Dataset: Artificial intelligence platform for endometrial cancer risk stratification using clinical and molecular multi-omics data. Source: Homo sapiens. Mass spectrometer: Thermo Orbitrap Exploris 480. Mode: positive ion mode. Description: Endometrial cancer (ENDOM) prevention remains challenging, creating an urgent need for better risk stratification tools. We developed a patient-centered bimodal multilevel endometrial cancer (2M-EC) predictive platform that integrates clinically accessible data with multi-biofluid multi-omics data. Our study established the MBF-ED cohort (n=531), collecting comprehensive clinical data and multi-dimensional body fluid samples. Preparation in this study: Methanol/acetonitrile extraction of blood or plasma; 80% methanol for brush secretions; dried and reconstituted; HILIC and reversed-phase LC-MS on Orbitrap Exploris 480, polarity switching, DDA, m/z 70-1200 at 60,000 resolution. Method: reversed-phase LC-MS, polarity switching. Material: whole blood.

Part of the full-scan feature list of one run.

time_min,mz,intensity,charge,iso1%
6.43,601.265,1.3e6,1,46
6.43,640.369,6.2e5,-,-
6.45,597.234,9.5e5,1,38
6.47,430.295,1.8e6,-,-
6.47,149.023,1.4e6,-,-
6.47,459.179,1.2e6,-,-
6.47,488.298,1.2e6,-,-
6.47,164.920,5.8e5,-,-
6.47,245.079,5.0e5,-,-
6.48,237.149,2.1e6,1,14
6.48,200.237,2.1e6,-,-
6.48,243.207,1.6e6,-,-
6.48,310.272,1.4e6,-,-
6.48,415.152,1.2e6,-,-
6.48,186.222,1.0e6,-,-
6.48,314.142,8.2e5,-,-
6.49,255.159,7.3e5,-,-
6.50,84.081,2.5e6,-,-
6.50,330.264,1.2e6,-,-
6.51,633.256,8.4e5,-,-
6.51,279.093,4.3e5,-,-
6.52,474.951,6.5e5,-,-
6.53,681.240,1.1e6,-,-
6.53,102.124,7.7e5,-,-
6.53,214.253,7.2e5,-,-
6.53,353.230,7.1e5,-,-
6.53,239.149,4.2e5,-,-
6.53,80.948,4.1e5,-,-
6.54,244.264,5.3e6,1,18
6.54,272.259,1.3e6,-,-
6.54,384.274,1.1e6,-,-
6.56,360.274,1.3e6,-,-
6.56,430.316,1.1e6,-,-
6.56,254.248,6.9e5,-,-
6.56,519.129,4.3e5,-,-
6.57,123.117,4.8e5,-,-
6.58,193.159,2.2e6,-,-
6.58,175.148,2.2e6,-,-
6.58,211.169,1.9e6,-,-
6.58,366.264,1.3e6,-,-
6.58,95.086,1.3e6,-,-
6.58,235.133,8.6e5,-,-
6.58,109.101,8.5e5,-,-
6.58,229.180,8.1e5,-,-
6.58,297.107,7.0e5,-,-
6.58,217.122,6.0e5,-,-
6.58,454.293,5.7e5,-,-
6.58,266.152,5.5e5,-,-
6.58,271.227,4.7e5,-,-
6.59,607.309,4.7e5,-,-
6.60,472.303,4.3e6,1,28
6.60,547.153,2.8e6,-,-
6.60,432.311,2.1e6,1,32
6.60,300.199,1.9e6,-,-
6.60,494.285,1.8e6,1,28
6.60,649.250,1.5e6,1,44
6.60,652.054,8.7e5,-,-
6.60,489.245,8.5e5,-,-
6.60,339.268,7.6e5,-,-
6.60,608.092,7.1e5,-,-
6.60,454.316,6.6e5,-,-
6.60,323.027,5.4e5,-,-
6.61,307.053,4.0e6,1,15
6.61,283.154,3.8e6,1,16
6.61,569.135,2.8e6,-,-
6.61,591.116,1.6e6,-,-
6.61,525.172,1.6e6,-,-
6.61,301.045,1.6e6,-,-
6.61,241.081,1.2e6,-,-
6.61,195.102,1.2e6,-,-
6.61,270.279,1.0e6,-,-
6.61,163.075,9.9e5,-,-
6.61,484.290,8.9e5,-,-
6.61,511.228,8.7e5,-,-
6.61,255.211,7.9e5,-,-
6.61,853.198,7.1e5,-,-
6.61,283.174,7.1e5,-,-
6.61,153.054,6.4e5,-,-
6.61,241.107,5.9e5,-,-
6.61,618.385,5.3e5,-,-
6.61,139.039,4.7e5,-,-
6.62,459.130,3.4e6,1,25
6.62,207.092,2.8e6,-,-
6.62,310.272,1.1e6,-,-
6.62,948.223,8.0e5,-,-
6.62,948.081,7.1e5,-,-
6.62,332.316,6.9e5,-,-
6.62,481.112,6.8e5,-,-
6.63,392.031,6.3e5,-,-
6.63,530.233,5.4e5,-,-
6.63,195.123,4.8e5,-,-
6.63,370.049,4.5e5,-,-
6.64,257.227,2.7e6,1,21
6.64,535.287,2.2e6,1,37
6.66,347.221,1.9e6,1,24
6.66,1115.181,1.5e6,2,70
6.66,563.246,1.3e6,1,36
6.66,225.149,8.4e5,-,-
6.66,557.269,8.2e5,-,-
6.66,521.272,6.1e5,-,-
6.66,329.211,6.0e5,-,-
6.67,102.126,1.7e6,-,-
6.67,1115.303,1.5e6,-,-
6.67,561.342,7.2e5,-,-
6.67,1115.055,7.1e5,2,140
6.67,659.338,6.8e5,-,-
6.67,558.292,6.2e5,-,-
6.67,474.951,4.7e5,-,-
6.68,385.310,2.2e6,1,27
6.68,500.179,1.4e6,-,-
6.68,1115.431,1.4e6,-,-
6.68,681.240,1.1e6,-,-
6.68,403.321,8.3e5,-,-
6.68,240.196,6.2e5,-,-
6.69,637.356,1.9e6,1,36
6.70,244.264,4.2e6,1,15
6.70,633.255,4.0e6,1,37
6.70,634.356,9.8e5,-,-
6.70,355.263,8.9e5,-,-
6.70,233.118,6.9e5,-,-
6.70,373.274,5.9e5,-,-
6.70,655.238,4.8e5,-,-
6.71,303.134,2.0e6,1,18
6.71,803.284,2.0e6,1,41
6.71,485.279,9.4e5,-,-
6.71,495.140,6.5e5,-,-
6.71,589.299,6.4e5,-,-
6.71,243.113,6.3e5,-,-
6.71,179.107,5.6e5,-,-
6.71,261.131,4.3e5,-,-
6.72,623.248,6.4e6,1,38
6.72,334.295,2.5e6,-,-
6.72,271.206,2.3e6,-,-
6.72,253.195,2.2e6,-,-
6.72,301.155,1.7e6,-,-
6.72,429.111,1.6e6,-,-
6.72,285.124,1.6e6,-,-
6.72,325.116,1.1e6,-,-
6.72,1013.395,8.9e5,1,73
6.72,164.921,8.2e5,-,-
6.72,293.188,8.1e5,-,-
6.72,454.163,5.9e5,-,-
6.72,142.939,5.5e5,-,-
6.72,645.229,5.3e5,-,-
6.73,591.316,1.8e6,1,38
6.73,613.299,9.0e5,-,-
6.74,200.164,2.8e6,-,-
6.74,212.237,1.6e6,-,-
6.74,647.235,7.7e5,-,-
6.75,665.245,3.9e6,1,42
6.75,478.197,3.8e6,1,30
6.75,687.227,1.6e6,1,50
6.75,504.272,1.4e6,-,-
6.75,878.445,1.3e6,1,63
6.75,319.242,1.2e6,-,-
6.75,341.247,7.9e5,-,-
6.75,498.114,7.8e5,-,-
6.75,464.283,7.5e5,-,-
6.75,301.285,6.6e5,-,-
6.75,131.085,6.5e5,-,-
6.75,410.290,6.0e5,-,-
6.77,649.250,5.8e6,1,40
6.77,466.316,4.7e6,1,35
6.77,448.305,4.4e6,1,32
6.77,337.252,3.4e6,1,27
6.77,477.346,3.0e6,1,26
6.77,510.280,2.9e6,1,32
6.77,593.333,1.4e6,-,-
6.77,615.315,1.0e6,-,-
6.77,671.232,6.4e5,-,-
6.77,260.259,6.3e5,-,-
6.77,180.102,6.3e5,-,-
6.77,491.359,5.9e5,-,-
6.77,413.304,5.5e5,-,-
6.78,387.253,3.7e6,1,30
6.78,414.215,9.3e5,-,-
6.79,599.250,2.0e6,1,48
6.79,583.255,1.9e6,1,44
6.79,231.097,1.1e6,-,-
6.79,277.216,5.6e5,-,-
6.79,621.232,4.5e5,-,-
6.79,239.149,4.3e5,-,-
6.80,242.248,3.2e6,-,-
6.80,648.335,2.1e6,1,30
6.80,414.300,2.0e6,1,30
6.80,353.230,1.8e6,1,30
6.80,295.227,1.6e6,-,-
6.80,617.260,1.2e6,1,48
6.80,312.251,9.0e5,-,-
6.80,643.380,8.2e5,-,-
6.80,651.372,7.4e5,-,-
6.80,272.259,7.0e5,-,-
6.80,399.326,5.4e5,-,-
6.80,303.232,5.2e5,-,-
6.80,495.109,4.9e5,-,-
6.81,523.288,2.7e6,1,34
6.81,310.235,1.6e6,-,-
6.81,521.272,1.6e6,1,26
6.81,98.984,1.4e6,-,-
6.81,209.117,1.2e6,-,-
6.81,467.152,1.2e6,-,-
6.81,289.253,8.9e5,-,-
6.81,251.000,7.0e5,-,-
6.81,545.270,6.6e5,-,-
6.81,615.245,5.1e5,-,-
6.81,432.311,4.8e5,-,-
6.81,344.014,4.1e5,-,-
6.82,327.008,8.0e5,-,-
6.82,329.005,6.8e5,-,-
6.82,287.237,5.2e5,-,-
6.82,586.358,4.9e5,-,-
6.82,269.227,4.6e5,-,-
6.82,543.253,4.6e5,-,-
6.83,456.332,4.4e6,1,32
6.83,470.288,1.4e6,-,-
6.83,223.169,1.1e6,-,-
6.83,357.279,1.0e6,-,-
6.84,480.213,2.5e6,1,29
6.84,361.138,9.8e5,-,-
6.84,502.195,7.5e5,-,-
6.84,507.109,4.5e5,-,-
6.85,308.126,2.4e6,1,23
6.85,201.055,1.0e6,-,-
6.85,232.133,7.5e5,-,-
6.85,253.143,5.0e5,-,-
6.88,536.335,7.3e5,-,-
6.89,415.153,1.7e6,-,-
6.89,392.279,1.2e6,-,-
6.89,289.141,1.2e6,-,-
6.89,233.112,1.1e6,-,-
6.89,231.138,8.8e5,-,-
6.89,550.290,4.7e5,-,-
6.89,619.293,4.1e5,-,-
6.90,386.290,2.7e6,1,25
6.90,256.300,1.6e6,1,25
6.90,246.185,1.1e6,-,-
6.90,475.243,8.8e5,-,-
6.90,570.204,4.4e5,-,-
6.91,286.178,6.1e5,-,-
6.91,413.305,5.5e5,-,-
6.91,660.395,4.7e5,-,-
6.91,264.196,4.6e5,-,-
6.92,138.089,1.3e6,-,-
6.92,225.196,1.2e6,-,-
6.92,172.170,1.2e6,-,-
6.92,533.325,9.1e5,-,-
6.92,344.197,6.5e5,-,-
6.92,650.253,4.7e5,-,-
6.92,665.350,4.2e5,-,-
6.93,75.055,3.4e6,-,-
6.93,538.281,3.1e6,1,39
6.93,480.278,2.4e6,1,28
6.93,560.263,2.3e6,1,30
6.93,498.288,1.2e6,-,-
6.93,363.213,9.6e5,-,-
6.94,399.326,1.1e6,-,-
6.94,280.264,8.7e5,-,-
6.94,189.164,7.9e5,-,-
6.94,382.319,6.6e5,-,-
6.94,520.270,6.6e5,-,-
6.94,474.951,5.2e5,-,-
6.94,337.252,5.1e5,-,-
6.94,529.208,4.5e5,-,-
6.95,547.219,4.3e6,1,36
6.95,302.215,4.0e6,1,18
6.95,356.279,3.3e6,-,-
6.95,209.117,3.1e6,1,17
6.95,651.371,2.3e6,1,44
6.95,381.315,1.6e6,-,-
6.95,569.201,1.3e6,-,-
6.95,251.128,1.0e6,-,-
6.95,285.189,9.3e5,-,-
6.95,673.353,9.3e5,1,38
6.95,311.185,8.3e5,-,-
6.95,207.174,7.3e5,-,-
6.95,417.336,6.4e5,-,-
6.95,324.197,5.7e5,-,-
6.95,530.192,5.4e5,-,-
6.95,400.329,5.0e5,-,-
6.95,382.296,4.4e5,-,-
6.96,258.280,5.9e6,1,18
6.96,211.071,1.3e6,-,-
6.96,646.416,8.9e5,1,29
6.98,305.220,1.2e6,-,-
6.98,283.238,1.1e6,-,-
6.98,432.311,7.3e5,-,-
6.98,353.247,6.0e5,-,-
6.99,254.212,3.3e6,-,-
6.99,294.204,2.0e6,-,-
6.99,272.222,7.3e5,-,-
6.99,519.293,6.5e5,-,-
6.99,95.086,4.1e5,-,-
7.00,581.239,9.8e5,1,44
7.00,541.275,9.5e5,-,-
7.00,439.353,7.4e5,-,-
7.01,104.107,4.4e6,-,-
7.01,337.105,5.9e5,-,-
7.01,195.102,4.1e5,-,-
7.02,443.184,2.3e6,1,19
7.02,149.060,5.1e5,-,-
7.03,228.269,6.1e5,-,-
7.03,249.185,5.2e5,-,-
7.03,528.161,4.8e5,-,-
7.03,468.213,4.4e5,-,-
7.04,409.149,1.7e6,1,24
7.04,469.206,7.6e5,-,-
7.04,489.134,6.9e5,-,-
7.04,209.154,6.5e5,-,-
7.04,367.139,6.2e5,-,-
7.05,467.152,3.4e6,1,21
7.05,427.160,1.7e6,-,-
7.05,480.213,1.7e6,1,34
7.05,468.272,1.2e6,1,31
7.05,518.323,7.7e5,-,-
7.05,502.195,5.4e5,-,-
7.05,510.319,4.2e5,-,-
7.06,75.055,3.5e6,-,-
7.06,431.127,7.5e5,-,-
7.06,536.334,5.0e5,-,-
7.06,361.235,4.3e5,-,-
7.07,415.153,4.3e6,1,18
7.07,583.757,2.7e6,-,-
7.07,605.237,1.8e6,1,40
7.07,807.315,1.1e6,-,-
7.07,255.211,5.3e5,-,-
7.07,456.179,4.8e5,-,-
7.07,497.156,4.4e5,-,-
7.08,272.295,2.6e6,1,19
7.08,500.130,1.2e6,-,-
7.08,808.318,9.9e5,-,-
7.08,307.188,7.6e5,-,-
7.08,782.138,5.6e5,-,-
7.08,311.204,4.4e5,-,-
7.10,119.086,4.9e6,1,11
7.10,458.347,2.5e6,1,29
7.10,389.269,2.1e6,1,24
7.10,281.139,1.3e6,-,-
7.10,328.230,7.0e5,-,-
7.11,432.238,2.6e6,1,32
7.11,412.306,2.1e6,1,32
7.11,288.254,2.1e6,-,-
7.11,538.350,1.4e6,-,-
7.11,135.080,1.3e6,-,-
7.11,154.120,1.0e6,-,-
7.11,237.149,1.0e6,-,-
7.11,516.296,8.5e5,-,-
7.11,295.118,6.5e5,-,-
7.11,91.054,6.2e5,-,-
7.11,447.310,5.3e5,-,-
7.11,552.329,5.1e5,-,-
7.11,397.201,4.9e5,-,-
7.11,303.232,4.4e5,-,-
7.12,358.201,5.8e5,-,-
7.12,496.340,5.8e5,-,-
7.12,107.086,5.3e5,-,-
7.12,213.086,4.8e5,-,-
7.13,259.167,1.1e6,-,-
7.13,295.227,9.4e5,-,-
7.13,295.190,4.8e5,-,-
7.13,560.333,4.8e5,-,-
7.14,75.055,3.5e6,-,-
7.14,353.230,1.5e6,-,-
7.14,300.199,1.1e6,-,-
7.14,1101.810,1.0e6,-,-
7.14,339.154,7.8e5,-,-
7.14,201.164,7.5e5,-,-
7.14,1109.186,6.3e5,-,-
7.14,979.723,5.5e5,-,-
7.14,219.174,5.0e5,-,-
7.14,332.279,4.2e5,-,-
7.15,1086.051,8.3e5,-,-
7.15,233.113,4.5e5,-,-
7.15,286.274,4.5e5,-,-
7.16,1102.060,1.4e6,-,-
7.16,512.267,1.3e6,-,-
7.16,1102.184,1.3e6,-,-
7.16,979.832,7.3e5,-,-
7.16,556.231,6.4e5,-,-
7.16,256.264,5.1e5,-,-
7.17,1102.434,9.7e5,-,-
7.17,464.385,9.2e5,-,-
7.17,433.331,7.1e5,-,-
7.17,445.199,4.9e5,-,-
7.18,355.263,5.8e6,1,29
7.18,373.274,2.0e6,1,38
7.18,426.321,1.4e6,1,32
7.18,431.277,1.3e6,1,28
7.18,345.144,1.3e6,-,-
7.18,207.174,6.5e5,-,-
7.18,1086.181,6.1e5,-,-
7.18,504.377,5.0e5,-,-
7.20,649.356,1.5e6,1,42
7.20,415.321,1.3e6,-,-
7.20,1102.309,1.0e6,-,-
7.20,250.178,9.6e5,-,-
7.20,644.400,8.4e5,-,-
7.20,487.342,6.7e5,-,-
7.20,397.310,4.9e5,-,-
7.21,104.107,4.9e6,-,-
7.21,335.219,3.8e6,1,17
